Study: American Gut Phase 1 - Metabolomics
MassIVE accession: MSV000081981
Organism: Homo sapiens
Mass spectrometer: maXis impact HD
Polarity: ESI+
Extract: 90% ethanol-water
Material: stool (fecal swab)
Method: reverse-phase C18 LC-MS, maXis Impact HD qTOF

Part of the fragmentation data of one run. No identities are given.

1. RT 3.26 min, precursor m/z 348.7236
strong (>30%): 89.0614 133.0878 155.1006 177.1134
medium (5-30%): 102.0696 144.0792 166.0895 188.1050 199.1298 221.1374

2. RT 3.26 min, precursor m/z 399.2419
strong (>30%): 89.0613 133.0870 177.1149
medium (5-30%): 87.0473 131.0722 139.0876 145.0863 175.1013 327.2031 399.2360

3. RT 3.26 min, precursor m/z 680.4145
strong (>30%): 89.0619 133.0875 177.1121 680.4144
medium (5-30%): 87.0465 221.1393 265.1664 309.1914 327.1949 635.3759

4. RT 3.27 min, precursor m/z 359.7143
strong (>30%): 89.0615 133.0878 144.0780 166.0909 177.1104 188.1062 351.1999
medium (5-30%): 210.1160 232.1325 254.1471

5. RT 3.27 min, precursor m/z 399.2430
strong (>30%): 89.0615 133.0882
medium (5-30%): 87.0470 90.0698 101.0612 161.1008 177.1120 189.1121 258.1564 393.2163

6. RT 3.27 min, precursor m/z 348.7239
strong (>30%): 89.0615 133.0872 177.1115
medium (5-30%): 124.0810 144.0796 155.1024 166.0934 199.1240 221.1380 309.1881

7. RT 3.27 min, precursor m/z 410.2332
strong (>30%): 89.0621 133.0882
medium (5-30%): 114.0932 172.0966 177.1100 247.1331 262.1318 318.0661 393.2138 410.2340

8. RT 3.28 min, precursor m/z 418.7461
strong (>30%): 89.0624 133.0871 225.1239 410.2324 410.7376
medium (5-30%): 129.0198 226.0541 232.1285 416.1585 417.2051

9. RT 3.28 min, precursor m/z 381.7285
strong (>30%): 89.0610 133.0872 166.0918 188.1044 373.2159
medium (5-30%): 144.0780 177.1117 199.1264 210.1201 232.1276

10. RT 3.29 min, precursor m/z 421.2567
strong (>30%): 89.0612 133.0871 177.1126
medium (5-30%): 139.0881 145.0876 327.2030 339.2044 383.2234 418.7143 419.2285

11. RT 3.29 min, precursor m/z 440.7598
strong (>30%): 89.0621 133.0876 393.2114 432.2451
medium (5-30%): 134.0917 177.1105 305.1581 421.7565 432.7451 438.2469

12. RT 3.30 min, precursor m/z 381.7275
strong (>30%): 89.0617 133.0869 144.0780 166.0921 188.1039 210.1175 373.2132
medium (5-30%): 177.1152 232.1302 373.7169

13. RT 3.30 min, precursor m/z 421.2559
strong (>30%): 89.0617 133.0867
medium (5-30%): 87.0464 101.0613 145.0848 177.1138 183.1133 221.1357 239.1524 421.2619

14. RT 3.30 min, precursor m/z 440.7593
strong (>30%): 89.0619 133.0878 177.1115 432.2503 432.7551
medium (5-30%): 261.1268 349.1911 405.2141 421.2598 421.7595

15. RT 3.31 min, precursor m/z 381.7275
strong (>30%): 89.0621 133.0872 144.0784 166.0915 188.1044 210.1190 373.2139
medium (5-30%): 177.1131 232.1342 362.7269

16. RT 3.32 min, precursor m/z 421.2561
strong (>30%): 89.0610 133.0872 177.1111
medium (5-30%): 101.0609 117.0798 134.0892 189.1114 221.1451 283.1677 327.2062

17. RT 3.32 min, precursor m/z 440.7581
strong (>30%): 89.0613 133.0868 432.2454
medium (5-30%): 177.1119 247.1350 305.1552 349.1801 405.2161 421.2524 432.7458

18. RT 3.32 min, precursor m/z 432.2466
strong (>30%): 89.0619 133.0874
medium (5-30%): 144.0815 145.0865 161.1017 166.0953 177.1124 221.1326 349.1831 361.1851

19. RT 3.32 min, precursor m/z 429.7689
strong (>30%): 89.0613 133.0870 177.1131 421.2590
medium (5-30%): 145.0877 161.0989 192.1250 393.2153 410.7270 426.7161

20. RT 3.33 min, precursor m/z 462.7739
strong (>30%): 89.0619 133.0884 454.2608 454.7602
medium (5-30%): 101.0633 177.1152 349.1862 393.2115 443.2703 455.2597

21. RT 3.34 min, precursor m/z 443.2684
strong (>30%): 89.0614 133.0873 177.1127
medium (5-30%): 87.0469 101.0630 134.0903 221.1388 236.1392 327.2056 371.2272

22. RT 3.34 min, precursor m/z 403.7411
strong (>30%): 89.0616 133.0880 144.0779 177.1125 395.2245
medium (5-30%): 166.0924 188.1038 210.1162 232.1305 395.7276

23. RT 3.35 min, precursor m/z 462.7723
strong (>30%): 89.0619 133.0867 177.1120 443.2653 454.2616
medium (5-30%): 305.1590 393.2162 443.7698 451.7760 454.7632

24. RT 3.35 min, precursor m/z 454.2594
strong (>30%): 89.0617 133.0869 177.1153
medium (5-30%): 87.0469 101.0619 134.0934 349.1828 393.2128 443.2693 454.2626

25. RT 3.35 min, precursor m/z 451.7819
strong (>30%): 89.0621 133.0897
medium (5-30%): 87.0472 145.0864 166.0935 177.1142 393.2056 443.2744 449.2481 450.2323

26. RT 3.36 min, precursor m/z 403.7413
strong (>30%): 89.0611 133.0863 144.0795 166.0918 177.1117 188.1071 210.1160 395.2283
medium (5-30%): 232.1304 395.7294

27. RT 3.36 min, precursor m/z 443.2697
strong (>30%): 89.0623 133.0872 177.1131
medium (5-30%): 90.0644 139.0843 145.0869 161.1008 233.1403 239.1514 383.2297

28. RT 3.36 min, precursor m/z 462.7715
strong (>30%): 89.0621 133.0872 443.2681 454.2610
medium (5-30%): 177.1146 188.1042 313.6762 437.2349 450.2366 454.7736

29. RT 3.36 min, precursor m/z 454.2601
strong (>30%): 89.0605 133.0882 177.1112 443.2668
medium (5-30%): 87.0463 90.0645 101.0622 134.0918 349.1898 449.2306

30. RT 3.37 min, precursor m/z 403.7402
strong (>30%): 89.0607 133.0861 144.0765 166.0914 177.1141 188.1040 210.1163 395.2280
medium (5-30%): 232.1317 395.7301
